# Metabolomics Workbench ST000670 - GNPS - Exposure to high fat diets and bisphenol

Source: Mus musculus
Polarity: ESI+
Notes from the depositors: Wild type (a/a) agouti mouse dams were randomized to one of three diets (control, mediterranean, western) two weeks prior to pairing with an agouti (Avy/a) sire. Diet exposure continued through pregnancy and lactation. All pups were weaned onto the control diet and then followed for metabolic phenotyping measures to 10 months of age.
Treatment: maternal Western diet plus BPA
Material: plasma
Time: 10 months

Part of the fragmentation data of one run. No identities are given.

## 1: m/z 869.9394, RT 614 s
# MAJOR (>20%)
575.494 576.501 577.511 849.765
# MODERATE (5-20%)
549.483 550.489 551.495 552.496 574.490 578.514 603.527 832.737
# MINOR (<5%)
548.478 573.486 602.523 604.529 848.756

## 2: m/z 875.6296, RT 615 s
# MAJOR (>20%)
575.498 576.506 577.511 578.514 600.508 601.512 602.518 603.527 604.529 858.756
# MODERATE (5-20%)
574.492 849.761
# MINOR (<5%)
263.237 264.241 573.487 579.525 580.528 599.504 840.743 857.752 872.968

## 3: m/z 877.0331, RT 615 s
# MAJOR (>20%)
575.497 576.504 577.510 578.514 579.517 601.511 602.515 603.523 604.527 859.756
# MODERATE (5-20%)
574.492 600.506 605.531 858.756
# MINOR (<5%)
263.237 264.241 573.488 580.532 597.484 599.506 621.487 841.745 874.924

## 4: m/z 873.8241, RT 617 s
# MAJOR (>20%)
573.488 574.491 575.501 576.504 577.518 578.522 599.502 600.505 601.519 602.521 856.744
# MODERATE (5-20%)
263.238 550.491 838.737 855.745 870.977
# MINOR (<5%)
245.227 261.222 262.225 264.241 313.274 314.278 337.275 339.290 549.488 604.537 628.537

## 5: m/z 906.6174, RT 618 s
# MAJOR (>20%)
575.504 599.502 601.518
# MODERATE (5-20%)
603.533 625.517 627.535 881.758
# MINOR (<5%)
263.238 265.254 337.274 339.290 573.488 863.751 898.789

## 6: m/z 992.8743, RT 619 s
# MAJOR (>20%)
956.862 992.864
# MODERATE (5-20%)
88.114 956.773
# MINOR (<5%)
939.771 942.847

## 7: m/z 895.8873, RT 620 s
# MAJOR (>20%)
537.486 561.487 575.501 834.753
# MODERATE (5-20%)
535.470 549.486 551.503 563.502 577.521 623.503 834.599
# MINOR (<5%)
184.072 547.468 589.518 599.505 808.585 879.744

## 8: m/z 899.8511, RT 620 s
# MAJOR (>20%)
575.503 576.506 599.502 600.505 601.517 602.520 604.537 625.518 626.521 882.759
# MODERATE (5-20%)
549.487 550.491 577.518 578.521 603.535 627.535 628.538 864.752 896.904
# MINOR (<5%)
261.221 263.237 289.253 313.274 337.274 339.289 340.293 573.486 574.490

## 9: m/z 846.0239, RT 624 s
# MAJOR (>20%)
523.472 549.487 551.500 577.517 822.751

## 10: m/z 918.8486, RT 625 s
# MAJOR (>20%)
613.892 614.896 918.846
# MODERATE (5-20%)
88.113 612.885 886.785 889.796
# MINOR (<5%)
615.899

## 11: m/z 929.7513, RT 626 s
# MAJOR (>20%)
603.535 929.758
# MODERATE (5-20%)
625.519 924.800
# MINOR (<5%)
203.179 265.252 269.227 287.237 339.289 575.504 577.518 601.519 623.506 627.535 647.502 651.535 889.770 907.777

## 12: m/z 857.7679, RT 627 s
# MAJOR (>20%)
601.518 857.760
# MODERATE (5-20%)
369.351 575.504
# MINOR (<5%)
313.273 367.336 527.482 545.492 577.519 603.533 688.600 839.754

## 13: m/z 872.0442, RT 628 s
# MAJOR (>20%)
601.518 857.758
# MODERATE (5-20%)
575.501 839.748
# MINOR (<5%)
573.486 577.518 599.501 603.532

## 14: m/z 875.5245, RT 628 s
# MAJOR (>20%)
575.500 576.504 577.515 578.519 601.516 602.520 603.535 604.535 858.761
# MODERATE (5-20%)
263.237 840.752 872.985
# MINOR (<5%)
239.237 245.226 264.240 265.253 313.274 339.289 600.594 857.759

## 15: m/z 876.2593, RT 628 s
# MAJOR (>20%)
575.503 576.506 577.513 578.521 579.526 601.519 602.522 603.527
# MODERATE (5-20%)
604.538 858.764 859.767
# MINOR (<5%)
263.237 265.252 605.542

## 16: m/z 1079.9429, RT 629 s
# MAJOR (>20%)
1079.946
# MODERATE (5-20%)
184.073 603.533 629.550 651.534 933.790 950.818
# MINOR (<5%)
265.252 313.258 339.289 575.504 577.518 601.521 623.499 625.515 627.534 653.549 677.549 679.560 795.677 797.691 915.787

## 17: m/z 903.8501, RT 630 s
# MAJOR (>20%)
601.517 602.523 603.529 604.533 605.542 606.545 886.787
# MODERATE (5-20%)
577.516 578.521 579.527 580.529 627.533 628.539 629.544 630.547
# MINOR (<5%)
265.251 575.500 576.502 599.503 600.507 868.775 900.916

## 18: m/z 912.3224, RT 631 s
# MAJOR (>20%)
591.535 602.521 603.527 604.531 605.540 608.860 903.811 912.315
# MODERATE (5-20%)
577.517 578.521 579.526 589.519 601.516 606.544 607.854 609.866 610.871 611.878 612.886 613.518 625.517 629.541 630.545 639.534 886.789 894.863 895.775
# MINOR (<5%)
628.537

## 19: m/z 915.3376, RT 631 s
# MAJOR (>20%)
610.874 611.880 915.336
# MODERATE (5-20%)
612.886 613.891 912.316 912.801
# MINOR (<5%)
59.062 577.521 591.535 607.854 608.860 609.866 613.519 614.891 615.530 625.522 639.534 895.775

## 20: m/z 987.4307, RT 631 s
# MAJOR (>20%)
610.872 611.880 612.888 915.335 987.424
# MODERATE (5-20%)
88.112 609.870 613.891 905.760 915.811
# MINOR (<5%)
102.128 914.803

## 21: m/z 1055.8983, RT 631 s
# MAJOR (>20%)
785.606 905.757 915.335 987.425 987.903
# MODERATE (5-20%)
184.073 391.285 477.265 533.323 610.877 611.881 612.887 757.613 986.901 987.766
# MINOR (<5%)
185.077 375.190 392.292 421.196 449.271 613.894 757.581 915.798 915.828 987.497 987.829 988.432

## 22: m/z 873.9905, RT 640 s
# MAJOR (>20%)
381.352 383.369 575.504 577.520 601.520 678.624
# MODERATE (5-20%)
574.489 576.506 576.526 600.507 602.518 603.536 678.464 856.760 857.754
# MINOR (<5%)
161.131 175.148 255.210 265.255 283.249 297.259 369.350 573.495 578.529 599.507 661.458 786.593 856.731

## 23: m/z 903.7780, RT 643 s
# MAJOR (>20%)
602.524 603.534 604.537 605.552 606.553 630.555
# MODERATE (5-20%)
575.503 576.508 577.519 578.523 601.520 629.551 632.570 886.795
# MINOR (<5%)
265.253 631.567 868.784 900.925

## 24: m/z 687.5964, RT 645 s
# MAJOR (>20%)
369.352 383.366 687.605
# MODERATE (5-20%)
135.122 385.308 561.465 664.382 664.454
# MINOR (<5%)
123.117 149.130 161.131 175.149 191.181 201.170 203.179 215.182 233.224 257.226 259.239 301.309 305.244 370.353 397.308 496.269 507.503 552.330 608.397 664.554

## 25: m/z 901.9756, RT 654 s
# MAJOR (>20%)
603.534 883.775
# MODERATE (5-20%)
601.521 602.523 604.539
# MINOR (<5%)
577.519 605.551 881.821 884.777

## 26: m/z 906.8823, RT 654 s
# MAJOR (>20%)
577.515 578.524 579.527 604.540 605.547 606.556 607.560 632.572 633.576
# MODERATE (5-20%)
575.504 576.509 603.537 608.571 609.574 631.567 889.814 903.929
# MINOR (<5%)
634.587 635.590 901.804

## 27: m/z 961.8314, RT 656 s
# MAJOR (>20%)
631.565 961.820
# MODERATE (5-20%)
601.518 603.533 633.580 657.582
# MINOR (<5%)
575.503 577.516 605.550 629.549 659.596 913.820 930.850

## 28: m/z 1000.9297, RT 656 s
# MAJOR (>20%)
88.113 974.907 1000.928
# MODERATE (5-20%)
961.822 971.878 997.894
# MINOR (<5%)
88.077 602.519 603.543 641.505 974.817 975.914 997.701 997.758 997.815 998.885

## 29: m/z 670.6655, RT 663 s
# MAJOR (>20%)
369.352 370.355 371.359
# MINOR (<5%)
147.116 161.132 162.135

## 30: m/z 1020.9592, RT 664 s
# MAJOR (>20%)
369.352 370.356 1020.958
# MODERATE (5-20%)
938.825
# MINOR (<5%)
147.116 161.133 243.211 371.358 652.615 670.643 673.617 699.627 732.678 737.695 738.702 1003.874 1017.662

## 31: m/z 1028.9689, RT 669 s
# MAJOR (>20%)
601.518 603.533 631.566 659.597 661.613 958.879 1028.959
# MODERATE (5-20%)
88.113 575.501 629.552 633.581 635.941 636.946 657.581 685.611 941.856
# MINOR (<5%)
634.934 687.623

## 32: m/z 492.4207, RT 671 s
# MAJOR (>20%)
102.128 478.391
# MODERATE (5-20%)
429.375
# MINOR (<5%)
60.083 475.299

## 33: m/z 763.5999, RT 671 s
# MAJOR (>20%)
383.368 763.602
# MODERATE (5-20%)
184.073 616.178 682.652
# MINOR (<5%)
243.213 369.351 492.408

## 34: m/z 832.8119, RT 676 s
# MAJOR (>20%)
695.572 832.815
# MODERATE (5-20%)
327.229 397.383 535.545 559.548 580.535
# MINOR (<5%)
649.519

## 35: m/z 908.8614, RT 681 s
# MAJOR (>20%)
635.596 810.602 908.864
# MODERATE (5-20%)
184.073 551.505 579.536 607.567
# MINOR (<5%)
663.628

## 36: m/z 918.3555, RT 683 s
# MAJOR (>20%)
184.073 613.892 782.568 918.354
# MODERATE (5-20%)
369.353 614.892
# MINOR (<5%)
612.888 619.593 620.612

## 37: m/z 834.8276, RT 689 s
# MAJOR (>20%)
184.073 535.544 561.560 750.560 834.826
# MODERATE (5-20%)
563.573
# MINOR (<5%)
257.246 505.489 533.531 651.522 750.602 774.430 775.520 817.797

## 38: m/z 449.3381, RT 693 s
# MAJOR (>20%)
59.062 449.343
# MODERATE (5-20%)
151.023
# MINOR (<5%)
362.915

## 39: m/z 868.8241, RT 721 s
# MAJOR (>20%)
580.537 581.541 868.823
# MODERATE (5-20%)
579.534
# MINOR (<5%)
810.600

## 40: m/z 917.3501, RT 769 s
# MAJOR (>20%)
612.886 613.892 917.346
# MINOR (<5%)
611.880 614.893

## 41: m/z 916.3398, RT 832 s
# MAJOR (>20%)
611.879 612.886 916.341
# MODERATE (5-20%)
613.891
# MINOR (<5%)
610.873 614.899 834.589

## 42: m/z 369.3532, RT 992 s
# MAJOR (>20%)
369.351
# MODERATE (5-20%)
88.116 133.101 135.117 147.116 149.132 161.130 178.959 199.033 220.971 223.941 259.242 282.164 283.023 287.267 309.162 311.126 324.326 326.978 327.079 327.125 327.189 342.999 351.186 351.271 352.241
# MINOR (<5%)
352.149 352.256

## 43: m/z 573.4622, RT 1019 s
# MAJOR (>20%)
59.062 573.465
# MODERATE (5-20%)
471.196 538.480
# MINOR (<5%)
356.288 384.317 413.263 414.271 415.274 513.274

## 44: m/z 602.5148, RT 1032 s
# MAJOR (>20%)
88.112 212.117 602.520
# MODERATE (5-20%)
483.370 500.319
# MINOR (<5%)
88.077 212.143 416.259 427.309 441.318 455.337 469.358 483.350
